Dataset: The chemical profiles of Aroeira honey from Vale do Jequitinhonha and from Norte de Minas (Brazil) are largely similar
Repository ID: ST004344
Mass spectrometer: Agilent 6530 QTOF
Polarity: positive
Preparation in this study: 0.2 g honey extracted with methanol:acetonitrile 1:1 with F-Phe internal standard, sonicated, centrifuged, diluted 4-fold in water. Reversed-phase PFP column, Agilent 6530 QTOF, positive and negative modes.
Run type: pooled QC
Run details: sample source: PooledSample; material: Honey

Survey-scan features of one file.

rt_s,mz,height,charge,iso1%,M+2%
677,167.035,1.1e3,-,-,-
677,118.064,2.7e3,-,-,-
677,367.066,2.6e3,-,-,-
677,239.124,1.5e3,-,-,-
677,111.091,1.2e3,-,-,-
677,136.076,1.2e3,-,-,-
677,271.114,1.1e3,-,-,-
678,253.104,2.5e3,-,-,-
678,109.074,2.2e3,-,-,-
678,211.064,2.0e3,-,-,-
678,143.063,1.1e3,-,-,-
678,255.082,1.1e3,-,-,-
678,211.132,1.5e3,-,-,-
678,179.071,1.1e3,-,-,-
679,109.101,3.3e3,-,-,-
679,446.170,1.8e3,1,44,-
679,373.181,1.5e3,-,-,-
679,339.146,1.2e3,-,-,-
679,352.098,1.1e3,-,-,-
679,170.995,1.1e3,-,-,-
679,368.067,1.1e3,-,-,-
679,254.079,1.9e3,-,-,-
679,261.129,1.8e3,-,-,-
679,122.128,1.7e3,-,-,-
679,133.064,1.1e3,-,-,-
680,267.117,2.7e3,-,-,-
680,307.117,1.8e3,-,-,-
680,271.150,1.5e3,-,-,-
680,279.159,1.1e3,-,-,-
680,401.206,3.7e3,-,-,-
680,153.130,1.6e3,-,-,-
680,273.100,1.3e3,-,-,-
680,289.129,1.3e3,-,-,-
681,195.065,1.7e3,-,-,-
681,299.108,1.5e3,-,-,-
681,217.050,1.4e3,-,-,-
681,146.095,1.1e3,-,-,-
681,387.189,3.3e3,-,-,-
681,362.191,2.9e3,2,39,-
681,701.392,1.7e3,-,-,-
681,141.090,1.5e3,-,-,-
682,388.165,2.9e3,-,-,-
682,370.173,1.3e3,-,-,-
682,308.090,1.2e3,-,-,-
682,382.152,1.2e3,-,-,-
682,305.155,1.6e3,-,-,-
682,311.141,1.5e3,-,-,-
682,277.093,1.2e3,-,-,-
682,389.156,1.1e3,-,-,-
682,141.958,1.0e3,-,-,-
683,315.155,2.5e3,-,-,-
683,363.110,2.1e3,-,-,-
683,186.148,1.7e3,-,-,-
683,317.119,1.2e3,-,-,-
683,327.133,1.2e3,-,-,-
683,149.113,1.1e3,-,-,-
683,243.938,1.1e3,-,-,-
683,262.975,1.7e3,-,-,-
683,287.149,1.6e3,-,-,-
683,191.142,1.3e3,-,-,-
684,264.053,3.1e3,-,-,-
684,287.017,2.5e3,-,-,-
684,178.998,2.5e3,-,-,-
684,334.143,2.2e3,-,-,-
684,420.200,2.1e3,-,-,-
684,247.085,1.7e3,-,-,-
684,414.269,1.7e3,-,-,-
684,191.001,1.7e3,-,-,-
684,369.100,1.4e3,-,-,-
684,240.993,1.2e3,-,-,-
684,537.142,4.6e3,1,32,-
684,130.063,4.2e3,-,-,-
684,387.052,3.8e3,1,40,-
684,108.055,3.5e3,-,-,-
684,409.161,3.3e3,-,-,-
684,225.014,3.0e3,-,-,-
684,597.307,2.9e3,1,37,-
684,193.016,2.9e3,-,-,-
684,385.079,2.8e3,-,-,-
684,221.064,2.6e3,-,-,-
684,210.967,2.6e3,-,-,-
684,427.100,2.5e3,-,-,-
684,389.116,2.4e3,-,-,-
684,377.084,2.4e3,-,-,-
684,575.090,1.9e3,-,-,-
684,163.005,1.9e3,-,-,-
684,369.061,1.7e3,-,-,-
684,335.142,1.6e3,-,-,-
684,164.927,1.3e3,-,-,-
684,106.039,1.2e3,-,-,-
684,209.150,1.2e3,-,-,-
685,367.140,3.3e3,-,-,-
685,220.025,2.4e3,-,-,-
685,217.036,2.3e3,-,-,-
685,209.006,2.0e3,-,-,-
685,303.144,1.7e3,-,-,-
685,223.063,1.5e3,-,-,-
685,147.981,1.5e3,-,-,-
685,194.994,1.4e3,-,-,-
685,213.043,1.3e3,-,-,-
685,375.071,1.3e3,-,-,-
685,218.029,1.3e3,-,-,-
685,455.031,1.2e3,-,-,-
685,243.059,1.2e3,-,-,-
685,137.963,1.2e3,-,-,-
685,352.103,1.1e3,-,-,-
685,250.071,1.1e3,-,-,-
685,323.139,1.1e3,-,-,-
685,226.017,1.1e3,-,-,-
685,273.003,1.1e3,-,-,-
685,255.117,2.4e3,-,-,-
685,329.165,2.3e3,-,-,-
685,393.294,2.2e3,-,-,-
685,107.047,2.0e3,-,-,-
685,255.087,2.0e3,-,-,-
685,483.169,2.0e3,-,-,-
685,160.989,1.9e3,-,-,-
685,324.974,1.7e3,-,-,-
685,194.118,1.6e3,-,-,-
685,408.154,1.6e3,-,-,-
685,277.100,1.5e3,-,-,-
685,271.108,1.3e3,-,-,-
686,254.112,3.1e3,-,-,-
686,235.094,2.5e3,-,-,-
686,488.270,1.9e3,-,-,-
686,174.089,1.7e3,-,-,-
686,161.058,1.2e3,-,-,-
686,450.212,1.1e3,-,-,-
686,301.192,1.9e3,-,-,-
686,309.118,1.5e3,-,-,-
686,105.032,1.2e3,-,-,-
686,281.044,1.1e3,-,-,-
687,247.129,2.9e3,-,-,-
687,137.095,2.3e3,-,-,-
687,365.105,2.0e3,-,-,-
687,133.100,1.9e3,-,-,-
687,297.240,1.8e3,-,-,-
687,299.057,1.5e3,-,-,-
687,305.154,1.5e3,-,-,-
687,339.227,1.4e3,-,-,-
687,245.077,1.3e3,-,-,-
688,263.088,1.7e3,-,-,-
688,270.086,1.6e3,-,-,-
688,159.082,1.4e3,-,-,-
688,207.135,1.3e3,-,-,-
688,205.077,1.2e3,-,-,-
688,237.107,1.1e3,-,-,-
688,155.104,1.1e3,-,-,-
689,305.150,1.2e3,-,-,-
689,317.116,1.2e3,-,-,-
689,144.043,3.2e3,-,-,-
689,230.010,2.0e3,-,-,-
689,268.062,2.0e3,-,-,-
689,350.100,1.2e3,-,-,-
690,172.037,2.0e3,-,-,-
690,374.149,1.2e3,-,-,-
690,163.073,2.0e3,-,-,-
690,261.130,1.7e3,-,-,-
690,112.953,1.7e3,-,-,-
690,104.104,1.2e3,-,-,-
691,283.142,4.2e3,1,29,-
691,207.030,1.2e3,-,-,-
691,152.901,1.1e3,-,-,-
692,384.203,2.8e3,2,46,-
692,331.104,2.8e3,-,-,-
692,309.122,2.0e3,-,-,-
692,144.173,1.8e3,-,-,-
692,136.074,1.8e3,-,-,-
692,263.154,1.7e3,-,-,-
692,288.193,1.7e3,-,-,-
692,373.176,1.4e3,-,-,-
692,172.073,1.3e3,-,-,-
692,745.421,1.2e3,-,-,-
692,110.067,1.2e3,-,-,-
692,331.107,3.2e3,-,-,-
692,171.147,2.6e3,-,-,-
692,427.101,1.8e3,-,-,-
692,142.945,1.4e3,-,-,-
692,332.105,1.3e3,-,-,-
692,356.178,1.2e3,-,-,-
692,410.173,1.2e3,-,-,-
692,132.080,1.2e3,-,-,-
692,280.132,1.2e3,-,-,-
692,331.170,1.1e3,-,-,-
693,163.071,1.8e3,-,-,-
693,277.097,1.7e3,-,-,-
693,245.030,1.4e3,-,-,-
693,133.010,1.2e3,-,-,-
693,295.116,1.1e3,-,-,-
693,315.145,4.8e3,-,-,-
693,296.127,3.0e3,-,-,-
693,153.088,1.9e3,-,-,-
693,336.115,1.7e3,-,-,-
693,126.967,1.3e3,-,-,-
693,134.096,1.2e3,-,-,-
693,253.105,1.2e3,-,-,-
693,281.046,1.1e3,-,-,-
694,387.189,3.7e3,-,-,-
694,212.088,2.6e3,-,-,-
694,453.112,2.0e3,-,-,-
